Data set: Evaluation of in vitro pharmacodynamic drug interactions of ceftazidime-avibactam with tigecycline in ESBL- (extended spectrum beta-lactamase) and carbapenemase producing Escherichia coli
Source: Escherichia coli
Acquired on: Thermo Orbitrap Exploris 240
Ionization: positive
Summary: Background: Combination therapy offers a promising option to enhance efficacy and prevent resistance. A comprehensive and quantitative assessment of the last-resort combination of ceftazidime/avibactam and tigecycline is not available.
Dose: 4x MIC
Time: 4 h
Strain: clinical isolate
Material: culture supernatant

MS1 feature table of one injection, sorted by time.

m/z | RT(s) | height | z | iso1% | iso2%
153.0657 | 80 | 3.4e4 | - | - | -
148.0774 | 81 | 6.5e4 | - | - | -
132.0984 | 81 | 3.9e4 | - | - | -
100.0757 | 82 | 5.7e5 | - | - | -
261.1267 | 82 | 2.3e5 | - | - | -
97.0395 | 82 | 1.8e5 | - | - | -
386.2396 | 82 | 8.5e4 | - | - | -
283.1083 | 82 | 6.2e4 | - | - | -
235.1075 | 82 | 4.0e4 | - | - | -
170.0962 | 82 | 2.9e4 | - | - | -
364.1840 | 83 | 4.7e5 | 1 | 21 | -
457.2653 | 83 | 3.2e5 | 1 | 24 | -
380.1579 | 83 | 2.7e5 | 1 | 15 | -
705.3782 | 83 | 2.5e5 | - | - | -
324.1916 | 83 | 1.5e5 | - | - | -
683.3961 | 83 | 1.2e5 | - | - | -
386.1655 | 83 | 8.8e4 | - | - | -
473.2964 | 83 | 7.9e4 | - | - | -
387.2599 | 83 | 7.5e4 | - | - | -
296.1967 | 83 | 4.1e4 | - | - | -
241.1181 | 83 | 3.6e4 | - | - | -
180.1018 | 83 | 3.5e4 | - | - | -
259.1110 | 83 | 3.3e4 | - | - | -
89.0418 | 83 | 3.0e4 | - | - | -
252.1471 | 83 | 2.9e4 | - | - | -
172.0967 | 84 | 1.4e5 | - | - | -
459.2808 | 84 | 5.5e4 | - | - | -
190.1072 | 84 | 5.3e4 | - | - | -
402.1399 | 84 | 4.5e4 | - | - | -
245.1130 | 84 | 4.5e4 | - | - | -
220.1332 | 84 | 3.4e4 | - | - | -
155.0813 | 85 | 1.1e6 | 1 | 6 | -
70.0656 | 85 | 8.6e4 | - | - | -
121.0646 | 85 | 7.3e4 | - | - | -
439.2547 | 85 | 5.5e4 | - | - | -
212.1028 | 85 | 3.5e4 | - | - | -
218.1497 | 85 | 3.2e4 | - | - | -
392.2540 | 86 | 7.0e4 | - | - | -
196.1078 | 86 | 3.9e4 | - | - | -
779.5187 | 86 | 3.0e4 | - | - | -
60.0443 | 87 | 9.4e5 | - | - | -
74.0599 | 87 | 6.8e5 | - | - | -
106.0497 | 87 | 2.8e5 | - | - | -
307.1650 | 87 | 4.5e4 | - | - | -
170.1287 | 87 | 4.0e4 | - | - | -
253.1543 | 87 | 3.9e4 | - | - | -
143.0894 | 87 | 3.6e4 | - | - | -
305.1494 | 87 | 3.6e4 | - | - | -
260.1426 | 87 | 3.3e4 | - | - | -
684.2015 | 87 | 3.3e4 | - | - | -
139.1228 | 87 | 3.2e4 | - | - | -
76.0392 | 88 | 4.6e5 | - | - | -
255.1701 | 88 | 4.2e5 | 1 | 15 | -
116.0878 | 88 | 6.4e4 | - | - | -
116.0541 | 88 | 5.5e4 | - | - | -
244.1734 | 88 | 4.2e4 | - | - | -
234.1527 | 88 | 3.4e4 | - | - | -
166.0531 | 88 | 3.3e4 | - | - | -
342.1478 | 88 | 3.1e4 | - | - | -
489.3064 | 89 | 4.9e4 | - | - | -
316.1289 | 89 | 4.4e4 | - | - | -
112.1120 | 89 | 4.0e4 | - | - | -
582.5927 | 89 | 3.7e4 | - | - | -
203.1025 | 89 | 3.0e4 | - | - | -
374.1742 | 89 | 2.4e5 | - | - | -
104.1068 | 89 | 9.9e4 | - | - | -
81.0446 | 89 | 3.2e4 | - | - | -
121.0646 | 90 | 7.4e4 | - | - | -
195.1490 | 90 | 3.5e4 | - | - | -
376.1866 | 91 | 3.6e5 | 1 | 18 | -
106.0497 | 91 | 2.5e5 | - | - | -
277.1181 | 91 | 3.4e4 | - | - | -
190.0861 | 91 | 3.1e4 | - | - | -
295.1108 | 92 | 8.6e4 | - | - | -
222.1236 | 92 | 4.0e4 | - | - | -
261.1596 | 92 | 3.3e4 | - | - | -
142.0973 | 92 | 3.0e4 | - | - | -
159.0762 | 92 | 2.9e4 | - | - | -
182.1174 | 92 | 2.8e4 | - | - | -
263.1423 | 93 | 5.3e4 | - | - | -
161.0919 | 93 | 3.5e4 | - | - | -
122.0710 | 93 | 3.4e4 | - | - | -
69.0446 | 93 | 3.0e4 | - | - | -
294.1810 | 93 | 2.9e4 | - | - | -
388.2539 | 93 | 2.9e4 | - | - | -
123.0847 | 94 | 4.6e5 | - | - | -
98.0599 | 94 | 2.2e5 | - | - | -
247.1110 | 94 | 1.9e5 | - | - | -
175.0864 | 94 | 4.2e4 | - | - | -
779.5188 | 94 | 3.6e4 | - | - | -
452.2769 | 94 | 3.4e4 | - | - | -
125.1071 | 94 | 3.0e4 | - | - | -
168.0766 | 94 | 2.9e4 | - | - | -
95.0602 | 95 | 4.1e4 | - | - | -
214.1184 | 95 | 4.0e4 | - | - | -
370.2696 | 95 | 3.8e4 | - | - | -
159.1239 | 95 | 3.0e4 | - | - | -
856.3041 | 95 | 2.9e4 | - | - | -
197.1647 | 95 | 2.9e4 | - | - | -
133.0985 | 95 | 2.8e4 | - | - | -
100.0756 | 96 | 6.0e5 | - | - | -
102.1276 | 96 | 5.4e5 | 1 | 9 | -
151.0864 | 96 | 3.7e4 | - | - | -
280.1733 | 96 | 2.8e4 | - | - | -
181.0970 | 97 | 7.8e5 | 1 | 8 | -
267.0772 | 97 | 3.1e5 | - | - | -
283.0510 | 97 | 1.7e5 | - | - | -
412.2227 | 97 | 6.3e4 | - | - | -
147.0763 | 97 | 4.4e4 | - | - | -
307.1649 | 97 | 4.0e4 | - | - | -
99.0915 | 97 | 3.7e4 | - | - | -
310.2122 | 97 | 3.4e4 | - | - | -
304.1765 | 97 | 3.1e4 | - | - | -
154.0973 | 97 | 3.0e4 | - | - | -
342.1477 | 97 | 2.8e4 | - | - | -
358.2697 | 98 | 1.0e5 | - | - | -
328.1865 | 98 | 9.3e4 | - | - | -
314.2071 | 98 | 4.2e4 | - | - | -
139.0500 | 98 | 4.2e4 | - | - | -
341.2067 | 98 | 3.5e4 | - | - | -
134.0708 | 98 | 3.0e4 | - | - | -
75.0632 | 99 | 3.6e4 | - | - | -
282.1445 | 99 | 3.3e4 | - | - | -
178.1224 | 99 | 2.9e4 | - | - | -
265.1155 | 100 | 4.8e4 | - | - | -
312.1915 | 100 | 4.3e4 | - | - | -
196.1078 | 100 | 3.6e4 | - | - | -
216.1340 | 100 | 3.3e4 | - | - | -
84.0806 | 100 | 3.1e5 | - | - | -
227.1025 | 100 | 1.4e5 | - | - | -
406.1970 | 100 | 7.6e4 | - | - | -
132.0984 | 100 | 5.5e4 | - | - | -
224.1279 | 100 | 4.5e4 | - | - | -
236.1391 | 100 | 3.1e4 | - | - | -
441.3067 | 101 | 8.5e5 | 1 | 23 | 4
106.0497 | 101 | 2.9e5 | - | - | -
121.0646 | 101 | 7.0e4 | - | - | -
142.0973 | 101 | 2.9e4 | - | - | -
104.0705 | 102 | 1.1e6 | - | - | -
133.1051 | 102 | 4.1e5 | - | - | -
118.0771 | 102 | 4.1e4 | - | - | -
285.2169 | 102 | 3.9e4 | - | - | -
238.1548 | 102 | 3.3e4 | - | - | -
76.0755 | 102 | 3.1e4 | - | - | -
60.0443 | 103 | 7.5e5 | - | - | -
74.0599 | 103 | 6.7e5 | - | - | -
84.0442 | 103 | 2.5e5 | - | - | -
134.0446 | 104 | 3.6e4 | - | - | -
388.2536 | 104 | 3.1e4 | - | - | -
266.1574 | 104 | 3.0e4 | - | - | -
709.5135 | 105 | 4.5e4 | - | - | -
582.5918 | 105 | 3.1e4 | - | - | -
186.1123 | 105 | 2.8e4 | - | - | -
275.1058 | 105 | 2.8e4 | - | - | -
130.0497 | 106 | 1.1e6 | - | - | -
360.1585 | 106 | 1.1e5 | - | - | -
241.1181 | 106 | 3.1e4 | - | - | -
174.0760 | 106 | 2.9e4 | - | - | -
76.0391 | 107 | 4.4e5 | - | - | -
106.0497 | 107 | 2.8e5 | - | - | -
100.0755 | 108 | 6.1e5 | - | - | -
74.0599 | 108 | 5.9e5 | - | - | -
289.1543 | 108 | 4.3e5 | 1 | 20 | -
84.0806 | 108 | 3.1e5 | - | - | -
263.1423 | 108 | 4.1e4 | - | - | -
246.1314 | 108 | 2.9e4 | - | - | -
60.0443 | 109 | 7.6e5 | - | - | -
88.1119 | 109 | 3.3e5 | - | - | -
227.0813 | 109 | 8.5e4 | - | - | -
587.5477 | 109 | 3.7e4 | - | - | -
341.2067 | 109 | 3.0e4 | - | - | -
106.0497 | 110 | 2.6e5 | - | - | -
124.0867 | 110 | 3.8e4 | - | - | -
184.1078 | 110 | 3.6e4 | - | - | -
179.0926 | 111 | 3.7e4 | - | - | -
72.0443 | 111 | 3.2e4 | - | - | -
245.0952 | 112 | 6.2e5 | 1 | 13 | -
76.0391 | 112 | 4.4e5 | - | - | -
267.0772 | 112 | 1.6e5 | - | - | -
122.0781 | 112 | 9.4e4 | - | - | -
283.0509 | 112 | 7.2e4 | - | - | -
294.1421 | 112 | 4.3e4 | - | - | -
292.1652 | 112 | 3.6e4 | - | - | -
122.0705 | 112 | 3.3e4 | - | - | -
134.0708 | 112 | 3.1e4 | - | - | -
234.1526 | 112 | 2.9e4 | - | - | -
154.0861 | 113 | 3.5e5 | - | - | -
463.2885 | 113 | 2.5e5 | 1 | 19 | -
245.1494 | 113 | 1.2e5 | - | - | -
485.2600 | 113 | 1.1e5 | 1 | 34 | -
479.2624 | 113 | 1.0e5 | - | - | -
507.2417 | 113 | 9.5e4 | - | - | -
279.1312 | 113 | 8.0e4 | - | - | -
265.1155 | 113 | 7.7e4 | - | - | -
340.1863 | 113 | 7.7e4 | - | - | -
272.1602 | 113 | 6.3e4 | - | - | -
122.0994 | 113 | 4.9e4 | - | - | -
281.0893 | 113 | 4.5e4 | - | - | -
166.0906 | 113 | 3.9e4 | - | - | -
473.2755 | 113 | 3.8e4 | - | - | -
